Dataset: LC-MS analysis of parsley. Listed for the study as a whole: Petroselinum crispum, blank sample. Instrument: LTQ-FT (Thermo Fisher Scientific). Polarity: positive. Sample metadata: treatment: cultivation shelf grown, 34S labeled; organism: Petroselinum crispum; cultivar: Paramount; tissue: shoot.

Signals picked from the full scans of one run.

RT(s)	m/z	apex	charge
2304	801.2228	7.9e6	1
2308	333.1920	2.4e5	1
2316	430.2295	3.0e5	1
2316	500.1523	1.9e5	1
2318	771.2149	1.3e6	1
2318	518.2467	1.5e5	-
2322	500.2438	1.6e5	-
2325	697.1634	1.2e6	1
2325	535.1109	2.1e5	1
2327	387.2017	2.9e6	1
2327	432.2607	3.5e5	1
2327	773.4004	3.1e5	1
2329	400.2193	1.9e5	1
2343	727.1732	8.5e5	1
2348	500.1780	2.5e5	1
2362	389.2179	2.5e5	1
2370	482.2611	3.0e5	1
2372	491.1927	2.5e5	1
2374	571.2254	3.0e5	1
2374	502.1672	2.7e5	1
2381	452.1921	1.5e6	1
2383	499.2391	8.7e5	1
2395	556.2408	2.2e5	1
2397	521.2031	2.9e5	1
2400	482.2611	1.9e5	1
2402	389.2176	5.9e5	1
2404	783.1632	1.1e6	1
2404	363.1653	7.9e5	1
2416	813.2089	6.1e5	1
2421	450.1984	1.7e5	1
2425	571.1893	2.0e5	1
2425	305.1239	1.9e5	1
2427	340.1609	4.7e5	1
2427	645.2626	4.5e5	1
2427	553.1785	2.1e5	1
2427	413.1091	2.1e5	1
2427	497.1155	1.9e5	1
2429	813.1753	1.1e6	1
2429	499.2401	3.7e5	1
2432	456.2455	1.7e5	1
2438	496.1831	2.9e5	1
2443	434.2030	3.9e5	1
2450	474.2555	3.7e5	1
2450	502.2873	2.7e5	1
2450	455.2501	1.8e5	1
2450	495.1850	1.5e5	-
2455	495.1512	2.5e5	1
2459	458.2247	2.0e5	1
2466	441.2341	2.4e5	1
2473	553.2509	2.3e5	1
2473	507.2088	1.7e5	1
2473	681.1688	1.6e5	1
2478	611.1623	4.6e5	1
2480	550.1408	1.8e5	1
2499	455.2502	1.8e5	1
2503	599.1976	2.3e6	1
2503	711.1799	2.1e5	1
2505	344.1344	7.2e5	1
2505	401.1818	2.2e5	1
2505	436.2191	2.2e5	-
2505	372.1663	1.9e5	1
2512	473.2031	5.0e5	1
2514	456.1875	4.5e5	1
2517	609.1475	3.2e5	1
2517	535.2772	1.4e5	1
2517	843.2237	1.4e5	1
2519	430.1359	1.5e5	1
2523	611.1619	1.1e6	1
2542	549.2553	1.5e6	1
2560	608.2220	3.9e5	1
2560	429.1411	1.6e5	1
2562	503.1922	2.8e6	1
2562	538.2311	2.4e5	1
2565	704.2594	3.3e5	1
2569	690.2392	9.4e6	1
2575	734.2325	7.0e5	1
2579	841.3544	2.3e5	1
2593	697.2010	1.6e5	1
2598	395.1923	3.3e5	1
2602	503.2501	4.6e5	1
2602	371.2075	2.4e5	1
2607	374.1457	2.3e5	1
2607	499.1830	1.5e5	1
2611	734.2314	1.1e6	1
2614	720.2519	1.4e6	1
2618	345.0837	2.7e5	1
2625	423.1301	1.7e5	1
2642	694.2220	3.2e5	1
2642	497.1155	1.7e5	1
2642	436.2193	1.7e5	1
2651	682.1632	3.8e5	1
2653	787.2116	5.2e5	1
2653	465.2346	3.8e5	1
2653	389.1819	2.1e5	1
2658	505.2651	1.8e6	1
2658	373.2229	5.7e5	1
2664	813.2126	4.4e5	1
2664	764.2436	1.7e5	1
2667	511.1467	2.1e5	1
2671	414.2347	2.3e5	1
